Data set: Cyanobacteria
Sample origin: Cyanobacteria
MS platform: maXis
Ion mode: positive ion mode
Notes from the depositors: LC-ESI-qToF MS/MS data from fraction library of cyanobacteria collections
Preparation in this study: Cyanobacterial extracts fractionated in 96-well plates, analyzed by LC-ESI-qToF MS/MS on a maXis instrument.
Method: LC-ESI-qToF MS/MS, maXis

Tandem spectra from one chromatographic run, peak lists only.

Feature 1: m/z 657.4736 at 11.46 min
158.9628	13
159.0137	10
169.1165	8
173.0912	9
214.1531	18
226.9499	15
326.3088	8
336.9215	8
362.9244	12
385.1728	8
403.2411	10
404.2953	11
405.2642	8
422.3296	9
430.2015	11
453.1808	8
459.3527	8
520.4244	13
574.4668	8
621.4200	8
654.6578	13
657.4676	100

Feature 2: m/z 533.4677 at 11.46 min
138.1255	23
158.9633	21
172.9813	17
226.9517	100
226.9812	29
273.8044	19
284.2915	22
345.3603	18
360.3452	19
400.3610	22
430.9027	19
431.0274	18
434.8906	18
451.2046	19
472.4617	22
487.3134	19
492.9923	19
530.4421	24
530.5455	27
531.4452	25
531.5193	22
533.4629	43

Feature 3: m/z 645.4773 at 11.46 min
158.9660	23
210.0321	8
213.0102	8
226.9584	10
226.9809	9
291.1132	10
327.2719	9
364.3111	9
371.1609	23
371.2375	10
375.2397	10
438.3918	9
532.6870	8
544.4353	9
580.5114	10
613.8781	8
614.3761	8
634.8843	9
643.1004	9
643.4460	11
643.5120	15
645.4722	100

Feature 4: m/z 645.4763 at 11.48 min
153.0511	5
158.9642	6
171.1128	6
206.0888	6
218.9150	6
226.9523	9
243.9386	6
255.1732	5
268.1414	5
270.2505	5
298.2657	7
311.3013	6
371.1580	11
373.7811	6
491.4087	5
529.2814	6
564.8458	6
577.4962	5
614.3777	6
642.4894	10
643.4912	8
645.4685	100

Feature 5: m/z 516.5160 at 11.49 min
133.0996	11
160.9674	12
214.1799	12
226.9497	26
241.1277	11
242.2052	12
242.9249	11
252.8674	12
254.2522	13
270.2414	100
271.2383	13
298.1503	11
298.2727	87
299.2771	11
328.0904	15
328.1733	11
362.9387	12
382.2425	13
478.9865	15
514.4573	14
514.5435	12
516.5092	34

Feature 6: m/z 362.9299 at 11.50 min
44.9686	4
48.0355	4
115.1383	4
145.8958	4
157.0263	4
159.0018	52
226.8123	5
227.0067	100
228.0038	6
239.9147	4
245.0188	4
293.2432	5
344.3144	4
361.2274	3
361.2397	3
361.2970	5
361.3263	6

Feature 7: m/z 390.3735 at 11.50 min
149.0547	100
182.9345	92
184.9361	62
191.0249	100
223.1376	62
262.2494	80
277.2416	88
293.2773	92
331.2711	74

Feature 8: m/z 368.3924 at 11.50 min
130.1499	60
144.1797	66
153.0884	74
156.1720	61
158.1856	66
160.0081	57
163.0332	57
175.1851	61
184.9373	79
214.2700	67
225.2534	51
231.0461	60
231.1792	50
243.0787	60
256.3217	100
264.0251	86
287.2317	67
321.7271	60
333.2373	59
350.4273	60

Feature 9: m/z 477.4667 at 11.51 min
108.1036	49
133.1206	61
142.0962	37
225.1787	48
227.0012	40
228.2834	36
241.2267	41
267.0346	54
277.2217	37
286.2409	43
350.9193	44
362.2310	53
366.0440	51
390.0994	42
412.2167	45
434.3961	37
474.4924	37
475.3899	38
475.4396	83
475.4898	100

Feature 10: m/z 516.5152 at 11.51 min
84.0598	17
133.1367	16
159.0038	17
214.2322	13
242.2695	36
242.9839	13
244.9829	14
270.3072	99
298.3449	100
299.3479	16
315.2699	14
326.3911	15
328.2786	13
375.3900	13
399.9566	17
409.1675	13
420.8521	15
427.3031	13
433.1111	13
433.4715	13
465.8958	14
513.5403	17

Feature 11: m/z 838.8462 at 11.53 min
123.0673	9
159.0016	20
162.0539	10
227.0056	100
228.0066	16
261.2835	10
295.0102	16
354.0132	12
363.0135	30
431.0210	36
469.4598	11
499.0273	14
517.9473	8
557.5764	8
567.0249	43
568.0323	11
586.6105	9
611.5908	9
635.0278	12
703.0315	29
754.6881	10
773.0709	10

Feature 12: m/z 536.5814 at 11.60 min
132.9870	8
136.1144	7
158.9559	6
226.9631	6
229.9619	6
237.1389	6
265.9617	7
270.2414	23
271.2436	8
274.2753	7
285.2962	11
298.2834	6
299.1777	7
325.8082	6
430.4614	6
492.5945	6
494.5284	10
524.6613	6
533.4633	6
533.5551	11
534.4551	22
536.5759	100

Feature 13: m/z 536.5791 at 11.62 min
110.1076	6
197.0759	6
226.9516	10
242.9227	7
251.1924	6
265.9651	9
270.2400	11
271.2455	6
284.2970	7
352.8335	6
386.6505	7
404.9798	8
472.3839	6
492.5533	8
494.5203	13
520.5763	7
533.3352	7
533.4075	8
533.4464	8
533.8409	8
534.4468	31
536.5778	100

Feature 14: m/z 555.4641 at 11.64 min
146.1176	20
151.0782	9
226.9512	25
254.2800	10
256.2776	12
278.2221	11
280.9072	10
282.3135	10
362.9159	9
371.1506	10
408.8830	10
464.5251	10
488.4226	9
509.3968	9
521.5865	11
552.4387	9
552.5768	11
552.6268	22
553.3828	24
553.6139	11
553.8828	9
555.4612	100

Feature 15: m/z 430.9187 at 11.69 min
158.9630	42
163.8196	4
169.1939	4
189.1259	5
200.0902	4
226.9501	100
227.9462	7
228.0105	4
228.9610	3
228.9821	4
284.3015	4
294.9370	5
296.9992	4
320.8553	3
362.9171	5
399.2570	4
428.2282	5
428.3031	3
429.1615	5
429.3058	7

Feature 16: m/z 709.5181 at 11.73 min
226.9503	19
371.1604	13
383.1491	12
437.1452	7
439.2028	32
440.2078	30
487.4145	7
495.2644	100
495.3273	8
496.2701	23
497.2697	12
551.3307	45
552.3310	18
607.3864	24
608.4013	7
663.4497	87
664.4549	31
665.4620	13
666.5082	7
705.5211	21
706.5195	9
707.6295	8

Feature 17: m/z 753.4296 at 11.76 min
158.9652	22
226.9502	15
227.9603	9
270.9740	9
296.2053	9
423.7879	8
430.9141	8
443.2899	8
453.2032	8
607.4108	8
615.3104	8
650.9886	9
685.4327	100
686.4384	40
687.4394	18
709.3786	14
710.3886	10
711.3763	16
712.3743	21
751.4659	11
751.5621	14
753.4193	12

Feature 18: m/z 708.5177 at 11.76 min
158.9626	4
226.9524	9
383.1426	7
439.2057	31
440.2047	4
495.2648	100
496.2652	43
497.2696	4
551.3261	43
552.3301	24
553.3308	8
607.3893	21
608.3868	7
663.4546	72
663.5940	4
664.4543	29
665.4487	5
665.5229	4
704.5121	7
705.5053	7
706.4791	4
708.5109	88

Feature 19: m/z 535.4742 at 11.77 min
226.9483	7
270.2338	9
282.2794	7
294.9389	4
355.3615	4
371.1689	4
418.3766	4
465.3307	4
465.7816	4
469.3259	4
481.5238	5
492.5599	4
500.2835	4
532.3593	5
532.3967	5
532.4671	10
532.8667	6
533.3101	4
533.4748	6
533.5900	5
533.8362	4
535.4686	100

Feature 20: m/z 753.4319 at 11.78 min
94.0632	6
174.9105	8
226.9523	24
228.9585	6
484.9534	7
487.2656	6
530.4486	7
671.4810	7
682.6758	6
685.4332	100
686.4380	45
687.4415	10
698.5419	6
709.3752	16
710.3876	9
711.3824	14
712.3857	10
731.0631	6
749.4902	8
749.5345	9
751.5778	15
751.6323	8

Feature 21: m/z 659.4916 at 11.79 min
226.9516	3
252.8768	3
254.1748	3
273.1830	2
326.3193	2
331.0780	2
381.2625	2
383.1393	3
430.9110	4
439.2013	8
466.5417	2
495.2668	7
496.2596	2
551.3281	2
552.3150	2
554.3856	2
559.3162	2
607.3933	6
608.3926	3
657.3713	3
657.5121	2
659.4842	100

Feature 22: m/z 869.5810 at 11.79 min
158.9669	19
159.0191	15
226.9514	74
228.1486	15
242.1113	16
255.1173	24
256.1198	17
299.1440	33
343.1717	36
343.2222	30
362.2037	16
387.2456	30
403.2410	23
431.2765	35
475.3017	16
498.8947	32
566.8774	20
752.4799	42
753.4753	30
753.4968	20
867.5543	25
869.5735	100

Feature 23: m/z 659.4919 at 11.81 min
158.9640	8
161.9080	8
226.9528	28
241.0598	9
252.8833	9
254.1699	9
275.1304	8
292.2083	9
381.2549	9
383.1438	18
439.1994	15
495.2632	32
496.2633	14
590.4838	8
591.4429	8
592.5146	10
607.3879	9
628.1072	8
657.3708	13
657.4190	8
657.4763	16
659.4862	100

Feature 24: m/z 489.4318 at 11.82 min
101.0577	42
149.1374	34
216.9162	40
226.9543	100
252.8801	41
270.2440	58
284.8195	51
286.8988	39
326.3015	34
352.8860	35
357.1312	35
362.9460	44
368.9378	38
378.8265	40
420.1661	35
421.3539	37
445.3345	34
446.3410	40
448.3655	85
486.3778	51
487.3410	35
487.4150	65

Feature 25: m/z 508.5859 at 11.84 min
97.0627	11
184.8863	9
222.0791	10
231.2281	9
256.2958	10
326.3472	8
329.1934	9
362.9146	9
371.1541	26
372.1620	9
380.8925	9
400.9490	8
439.1494	8
461.3892	13
467.3365	9
469.3398	18
470.3704	10
477.5378	9
489.3801	9
492.8022	9
505.4438	10
508.5806	100

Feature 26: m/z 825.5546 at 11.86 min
146.1165	23
183.0589	13
212.0990	15
226.9502	26
228.1505	18
255.1205	20
299.1451	47
299.1884	19
315.1951	14
318.1798	17
343.2300	18
344.2367	13
359.2141	16
387.2510	25
403.2510	14
685.4314	26
708.4528	52
709.4574	15
823.5267	41
823.6420	12
823.7095	30
825.5461	100

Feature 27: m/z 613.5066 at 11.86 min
95.0848	42
208.0008	42
226.9481	71
227.9532	41
280.3160	47
282.3120	47
284.3250	46
293.2184	43
297.0919	48
341.9661	49
462.4582	51
481.1955	49
481.4399	50
488.1788	46
576.8807	65
577.3555	54
582.3811	45
592.8112	46
598.5032	43
610.6408	60
611.4269	100
611.9218	74

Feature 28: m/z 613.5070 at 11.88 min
201.9499	2
214.1358	2
217.1046	2
226.9495	4
253.8777	2
270.9679	2
311.9259	2
334.9303	2
337.9453	2
340.9627	2
345.2015	2
362.2973	2
443.3476	2
447.9149	2
476.9538	2
543.8693	2
610.4516	3
610.4909	2
610.6490	2
611.4213	9
611.9196	4
613.4999	100

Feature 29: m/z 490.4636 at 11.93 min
190.1030	1
226.9534	1
242.2828	2
284.9116	1
299.6793	1
338.3615	1
353.0268	1
356.9298	1
357.1568	1
364.0024	1
375.4545	1
397.6993	1
411.7345	1
445.3641	1
449.3761	1
454.2566	1
460.4913	1
474.6521	1
487.2807	1
488.3335	1
488.4449	4
490.4619	100

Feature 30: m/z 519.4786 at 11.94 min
157.0835	10
216.9424	10
223.1348	10
245.9454	9
270.3182	31
271.3196	9
284.0121	9
350.9170	10
354.3367	10
356.8321	10
369.0007	12
373.1868	10
400.2989	10
401.3348	9
437.9952	13
491.7111	11
497.9615	12
516.3755	20
517.3211	11
517.3737	16
517.5118	11
519.4753	100

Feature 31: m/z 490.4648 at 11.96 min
488.4445	1
490.4617	100

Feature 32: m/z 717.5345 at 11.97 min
199.1604	6
226.9506	22
250.1695	5
253.1303	5
262.1921	5
270.2573	5
283.1530	5
430.9270	6
445.3244	6
458.8596	6
481.4768	5
584.8653	5
651.4815	5
673.4992	6
678.9855	5
687.9127	5
713.5780	9
714.5669	6
714.6036	8
715.5142	12
715.5876	6
717.5285	100

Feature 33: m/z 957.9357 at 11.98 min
158.9783	3
226.9505	4
250.0028	2
310.8456	2
357.2033	2
489.4182	3
490.4604	100
491.4644	39
492.4668	8
493.4532	4
494.5663	10
495.5663	2

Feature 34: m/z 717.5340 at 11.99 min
158.9649	6
226.9548	15
247.0539	4
249.1037	6
249.1315	4
253.1076	4
269.2477	4
300.9717	4
362.9202	5
430.9140	4
447.9070	13
498.9019	5
507.4232	4
518.4545	5
648.5417	4
649.5233	4
714.5716	5
714.7046	5
715.5100	7
715.5338	5
715.5703	8
717.5300	100

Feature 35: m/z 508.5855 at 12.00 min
226.9491	14
256.2650	11
265.9631	5
371.1633	7
419.0255	5
437.2321	5
439.1540	6
453.0092	5
467.3307	5
470.3412	6
471.3486	5
474.3040	5
474.3344	6
487.3860	5
496.9615	6
505.4500	5
505.7660	6
506.3166	5
506.4510	10
506.5119	5
506.5623	7
508.5811	100

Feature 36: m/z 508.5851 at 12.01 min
109.0996	6
152.9700	7
182.9009	7
226.9551	7
246.7378	6
254.2800	6
256.2618	5
257.3173	6
282.3199	8
371.1588	9
389.1995	7
413.3861	6
439.1431	6
441.2480	8
464.5215	6
469.3431	6
470.3636	6
489.2280	6
506.4504	19
506.5310	7
506.5687	9
508.5827	100

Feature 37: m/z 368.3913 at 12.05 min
103.0918	5
110.0969	7
200.1998	6
209.1443	6
235.1263	7
242.2527	5
282.7331	7
302.1896	6
335.1443	5
349.3688	7
366.2881	6
368.3874	100

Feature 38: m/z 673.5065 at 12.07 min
166.0429	9
200.9721	9
226.9594	14
335.1152	10
362.9263	9
374.2142	9
419.2264	10
457.2685	10
469.9311	9
498.4347	9
541.3739	8
555.4613	10
555.5035	8
631.4946	8
640.9457	8
643.9067	8
669.9763	10
670.4780	14
670.9622	9
671.4845	15
671.6063	16
673.4968	100

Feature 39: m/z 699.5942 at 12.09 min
128.0401	8
158.9625	23
159.9713	7
207.1009	8
226.9514	100
227.9521	10
229.1270	10
235.1329	6
282.2087	6
294.9456	7
312.3056	6
362.9277	20
363.1689	6
430.9123	83
461.2913	6
498.9008	28
620.5178	6
634.5440	7
634.8875	9
663.5219	7
697.5212	9
699.5888	52

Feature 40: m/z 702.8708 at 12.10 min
153.0534	9
158.9643	83
159.9717	9
226.9512	85
261.1069	9
294.9373	20
362.9260	38
371.2343	9
421.2963	9
430.9119	100
447.2721	14
495.2607	13
498.9011	35
499.8979	9
551.5027	9
566.8884	29
634.8765	24
636.0609	8
684.5492	9
699.4814	16
699.5811	24
700.5786	26

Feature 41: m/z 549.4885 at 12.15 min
122.0962	18
136.1145	19
171.0603	19
226.9514	33
228.2361	17
239.0857	18
242.9288	22
270.2453	100
271.2442	31
298.2725	57
299.2844	44
324.3605	19
326.3036	63
327.3105	19
362.9344	20
434.8863	20
480.9906	21
481.7896	21
488.1263	20
546.3638	40
546.4666	30
547.4688	84

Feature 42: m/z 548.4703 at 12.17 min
120.9855	4
254.2557	7
263.2479	5
270.1471	4
270.2403	100
271.2468	16
298.0532	4
298.2728	96
299.2795	20
299.3287	4
326.3023	90
327.3064	30
364.9401	4
428.7024	4
464.8902	4
481.2587	5
501.4428	4
545.3541	7
545.5061	5
545.5893	4
546.3770	5
546.8787	4

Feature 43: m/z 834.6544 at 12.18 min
167.8267	6
173.0731	6
174.0866	7
226.9508	100
227.9585	5
233.8945	6
246.2077	5
294.9324	9
314.8904	5
352.7981	5
362.9284	13
430.9103	14
434.5109	5
483.8512	6
516.2332	5
564.4254	6
566.8841	24
581.4227	10
614.3582	6
634.8718	12
702.8668	17
757.0146	5

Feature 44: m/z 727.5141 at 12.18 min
95.0883	4
226.9552	5
242.9307	4
263.1252	4
294.9406	4
379.9166	4
387.1418	4
454.1703	4
458.9325	4
488.8815	4
508.8852	4
521.3913	4
566.8912	5
572.3006	4
594.3310	4
662.1503	4
664.6259	4
685.4297	100
686.4337	58
687.4457	21
706.2164	5
727.5038	21

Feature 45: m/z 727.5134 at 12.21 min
144.8327	4
158.9616	6
226.9487	10
301.1664	4
330.2297	4
466.8199	4
529.2742	4
559.8644	4
645.5013	4
660.5196	4
685.0153	4
685.4291	100
686.4341	50
687.4372	24
688.4592	6
703.0701	4
724.4202	4
724.5594	4
725.0201	4
725.5516	4
725.6078	4
727.5038	16

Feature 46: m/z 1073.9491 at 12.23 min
159.9679	7
226.2122	8
226.9507	31
227.9553	14
270.2346	14
298.2703	11
327.3167	8
362.9246	25
430.9200	11
465.2032	10
489.7651	8
523.6156	7
548.1899	7
548.4644	100
548.5449	8
549.4657	67
550.4796	27
551.5085	8
674.3631	7
986.7188	7
1008.6109	7
1073.9468	13

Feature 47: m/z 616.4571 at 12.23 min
109.0248	8
115.1082	9
196.1223	8
226.9520	9
230.0836	9
270.2417	36
271.2420	12
298.2732	39
298.3259	8
326.3065	22
327.3035	15
391.3342	8
415.0090	8
451.1429	9
548.4624	100
549.4711	39
549.5475	9
550.4649	21
567.7872	8
609.9225	10
613.5059	10
614.3403	8

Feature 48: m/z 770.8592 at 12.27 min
158.9625	28
162.0164	8
162.9981	6
200.9499	6
216.9256	11
226.9509	100
265.9618	8
283.2659	6
362.9231	32
430.9109	31
431.9145	8
446.8907	6
498.8993	25
533.4495	7
566.8890	20
567.8846	8
634.8708	20
658.1245	7
702.8647	18
720.1218	6
737.5979	8
767.5009	8

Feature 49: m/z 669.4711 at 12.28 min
146.1186	38
158.9637	55
217.1132	24
226.9504	100
227.9557	43
262.8716	21
265.9683	20
277.2163	20
348.2508	20
362.9250	71
364.9342	21
416.3032	23
430.9053	39
431.9155	20
466.5218	21
498.8918	60
503.4525	20
597.3990	20
598.4647	22
600.1697	25
634.8668	24
667.5395	25

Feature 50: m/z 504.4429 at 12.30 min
158.9860	23
185.8915	26
214.2171	26
216.9255	21
226.9506	20
252.8698	20
256.2610	34
280.1862	23
284.3013	29
301.2084	21
311.9290	20
328.0353	20
359.3220	23
437.1383	22
437.1924	23
439.1452	28
443.3806	21
461.3677	30
502.4850	23
502.5237	20
502.5641	23
504.4363	100

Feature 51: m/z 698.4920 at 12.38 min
90.9762	8
158.9633	11
187.1182	7
226.9515	100
227.9548	8
301.2135	7
362.9255	26
390.6579	7
430.9135	51
431.9224	8
442.9390	7
483.3878	7
508.4729	9
548.4805	7
566.8898	52
568.9598	7
576.7470	8
634.8689	9
635.5612	7
664.4684	7
695.6917	8
698.4932	16

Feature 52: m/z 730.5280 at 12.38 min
158.9650	12
176.9727	8
177.0501	19
193.1161	7
226.9532	14
430.9210	15
531.4641	8
552.4388	35
601.4655	7
647.5876	7
662.5345	100
663.5318	34
664.5458	20
665.5490	15
685.4392	19
685.5276	9
686.4435	23
687.4501	15
688.4385	9
727.5050	18
728.0156	12
728.5278	9

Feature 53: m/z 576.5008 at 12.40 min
170.1660	28
174.9439	37
207.0604	31
226.9087	100
233.1655	32
235.0897	30
256.2126	33
270.1927	51
271.1954	30
271.9332	32
285.2568	33
298.1909	37
306.8323	28
310.2646	34
354.2314	44
371.0992	55
507.3795	31
508.9738	30
513.3326	45
532.4283	33
573.2066	38
574.3688	90

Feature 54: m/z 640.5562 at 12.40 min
101.9329	9
121.0818	12
123.0982	9
130.0599	9
154.0585	11
224.1216	14
226.9082	16
236.1954	8
283.2105	10
289.2498	8
295.1876	14
350.2952	9
392.2809	9
446.3868	16
447.3805	9
490.3706	100
491.3721	28
492.3784	13
507.0413	14
508.3683	13
557.1625	8
598.3401	9

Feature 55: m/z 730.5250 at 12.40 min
108.0364	13
158.9361	21
177.0144	14
226.9055	16
278.1170	8
430.8309	15
437.2371	10
552.3365	55
552.3877	9
553.3373	11
556.3127	8
662.4085	100
663.4105	29
664.4128	10
685.3095	27
686.3098	34
687.3156	10
688.3127	9
698.8726	12
726.8721	8
727.3705	10
728.3350	12

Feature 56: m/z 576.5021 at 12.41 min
174.8719	22
207.0221	21
213.0098	20
216.1545	21
226.8671	25
244.0745	23
284.1874	23
294.8534	21
326.1547	24
352.1871	50
388.1765	27
430.7504	29
474.2130	27
508.2778	22
509.9028	21
510.8423	21
513.1968	27
525.6391	23
540.1406	21
542.3000	24
573.1879	44
574.2614	100

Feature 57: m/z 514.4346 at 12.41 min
226.8680	58
226.8943	36
242.8340	100
264.8296	42
311.8148	72
338.2627	41
349.0321	45
374.2805	39
389.7019	38
397.6524	40
408.2880	39
449.1635	43
474.2905	68
475.2183	69
475.2867	51
510.3796	35
511.2126	34
511.3698	61
511.5215	35
511.6192	37
511.8230	44
512.1337	40

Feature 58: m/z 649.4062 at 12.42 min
226.8692	8
243.1212	8
263.8947	8
278.1078	8
282.2100	7
283.2047	7
319.0968	8
362.7968	9
374.0304	9
388.2187	9
422.1979	7
447.7226	11
513.2349	100
514.2388	26
515.2496	10
581.2023	16
582.2147	9
591.8467	8
600.1769	7
614.6568	8
647.1866	16
647.2850	11

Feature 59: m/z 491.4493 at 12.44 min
176.1773	22
186.0867	24
216.8459	81
242.1957	100
264.9860	23
270.2139	60
283.8690	25
316.2645	22
326.7742	21
338.8239	21
401.4000	21
402.2694	22
422.0686	25
433.2722	27
442.2346	27
447.0845	22
452.3020	26
453.1122	22
462.0069	28
489.1307	22
489.2351	38
489.3462	22

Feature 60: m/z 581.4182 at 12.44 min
196.1389	4
200.8819	4
226.8670	5
254.1872	4
256.1678	4
257.0530	4
284.1997	4
285.1980	3
301.1120	3
325.0931	4
379.7737	5
431.7702	3
444.9206	4
447.7403	4
492.3686	5
493.3816	5
511.2129	3
513.2361	100
513.3519	4
514.2380	44
578.3676	4
578.4108	5
